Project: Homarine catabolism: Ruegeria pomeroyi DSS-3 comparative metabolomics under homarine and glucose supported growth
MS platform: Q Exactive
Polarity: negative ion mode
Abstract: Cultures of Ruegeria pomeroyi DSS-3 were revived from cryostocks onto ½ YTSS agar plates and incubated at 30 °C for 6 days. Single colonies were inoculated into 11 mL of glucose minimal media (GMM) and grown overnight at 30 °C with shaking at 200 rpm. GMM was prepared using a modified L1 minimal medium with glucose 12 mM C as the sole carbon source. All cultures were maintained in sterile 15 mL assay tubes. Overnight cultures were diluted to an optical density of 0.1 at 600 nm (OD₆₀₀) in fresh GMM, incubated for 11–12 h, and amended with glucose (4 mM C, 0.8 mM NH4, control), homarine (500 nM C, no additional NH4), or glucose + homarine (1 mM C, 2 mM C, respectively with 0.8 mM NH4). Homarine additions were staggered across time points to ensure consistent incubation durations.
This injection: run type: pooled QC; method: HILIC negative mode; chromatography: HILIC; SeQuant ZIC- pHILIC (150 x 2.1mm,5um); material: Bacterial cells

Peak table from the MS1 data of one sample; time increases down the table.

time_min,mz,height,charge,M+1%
7.69,302.0003,8.2e4,-,-
7.69,95.9827,6.8e4,-,-
7.69,130.0862,6.8e4,-,-
7.69,150.0162,6.5e4,-,-
7.69,174.0776,5.6e4,-,-
7.69,200.0935,5.3e4,-,-
7.69,135.0188,3.5e4,-,-
7.71,155.0089,5.3e4,-,-
7.71,292.1036,4.4e4,-,-
7.71,121.0589,3.4e4,-,-
7.73,112.0392,3.6e4,-,-
7.73,227.2199,3.4e4,-,-
7.74,162.0412,2.8e5,-,-
7.74,131.0832,2.1e5,-,-
7.74,128.9927,1.1e5,-,-
7.74,300.9630,7.7e4,-,-
7.74,129.0012,4.3e4,-,-
7.74,129.0177,4.1e4,-,-
7.74,129.0546,3.3e4,-,-
7.76,124.9902,1.7e5,-,-
7.76,61.0165,7.0e4,-,-
7.76,79.9561,5.8e4,-,-
7.76,136.0393,5.6e4,-,-
7.76,237.0890,4.9e4,-,-
7.76,204.0885,4.8e4,-,-
7.76,325.0275,4.6e4,-,-
7.76,115.0137,3.6e4,-,-
7.76,125.9936,3.6e4,-,-
7.76,169.0509,3.3e4,-,-
7.77,105.9347,5.3e4,-,-
7.77,61.0256,3.5e4,-,-
7.77,215.0928,3.3e4,-,-
7.79,122.0843,5.0e4,-,-
7.79,126.0297,3.8e4,-,-
7.79,108.9949,3.7e4,-,-
7.79,242.1035,3.6e4,-,-
7.82,93.0333,1.3e5,-,-
7.82,184.0850,8.3e4,-,-
7.82,146.0449,6.6e4,-,-
7.82,103.9976,3.4e4,-,-
7.83,164.0344,6.1e4,-,-
7.83,174.9612,4.0e4,-,-
7.85,170.9959,7.0e4,-,-
7.87,95.0238,1.4e5,-,-
7.88,123.9009,7.7e4,-,-
7.90,174.9539,1.5e5,-,-
7.91,193.0723,3.7e4,-,-
7.93,204.9126,4.5e4,-,-
7.93,61.0040,4.1e4,-,-
7.93,134.0460,3.3e4,-,-
7.94,95.9789,3.7e5,-,-
7.94,173.9566,2.1e5,-,-
7.94,66.0085,1.7e5,-,-
7.94,122.9664,7.2e4,-,-
7.94,160.0619,6.0e4,-,-
7.94,313.9307,5.9e4,-,-
7.94,158.0461,3.9e4,-,-
7.96,96.9588,4.1e4,-,-
7.96,216.9214,3.7e4,-,-
7.98,214.0804,1.1e5,-,-
7.98,234.9320,5.8e4,-,-
7.98,233.9238,4.0e4,-,-
7.98,158.0714,3.4e4,-,-
7.99,267.0733,1.4e5,-,-
7.99,61.0261,3.7e4,-,-
8.01,208.9339,4.4e4,-,-
8.02,232.9242,2.4e5,-,-
8.02,95.9748,8.4e4,-,-
8.07,292.8914,7.3e4,-,-
8.07,144.9744,4.0e4,-,-
8.07,244.9056,3.4e4,-,-
8.09,310.9019,1.0e5,-,-
8.09,140.9645,4.4e4,-,-
8.09,256.0857,3.7e4,-,-
8.10,102.0548,1.1e5,-,-
8.10,80.0105,7.1e4,-,-
8.10,77.9683,6.3e4,-,-
8.10,204.0885,3.5e4,-,-
8.10,203.0819,3.3e4,-,-
8.12,272.0187,4.1e4,-,-
8.12,227.2126,3.4e4,-,-
8.13,155.9459,8.3e4,-,-
8.13,125.8989,4.6e4,-,-
8.13,134.9720,4.3e4,-,-
8.15,194.9391,1.7e5,-,-
8.15,235.9531,1.2e5,-,-
8.17,61.0007,2.2e5,-,-
8.17,188.9386,7.8e4,-,-
8.17,162.9591,7.7e4,-,-
8.17,156.9429,6.5e4,-,-
8.17,166.9564,6.3e4,-,-
8.17,206.1009,5.5e4,-,-
8.18,214.0808,7.2e4,-,-
8.18,300.9039,3.8e4,-,-
8.20,272.8831,4.0e4,-,-
8.22,180.9573,4.6e4,-,-
8.25,84.9894,3.6e4,-,-
8.27,202.0727,3.7e5,-,-
8.27,137.0345,3.6e5,-,-
8.27,127.0501,3.5e5,-,-
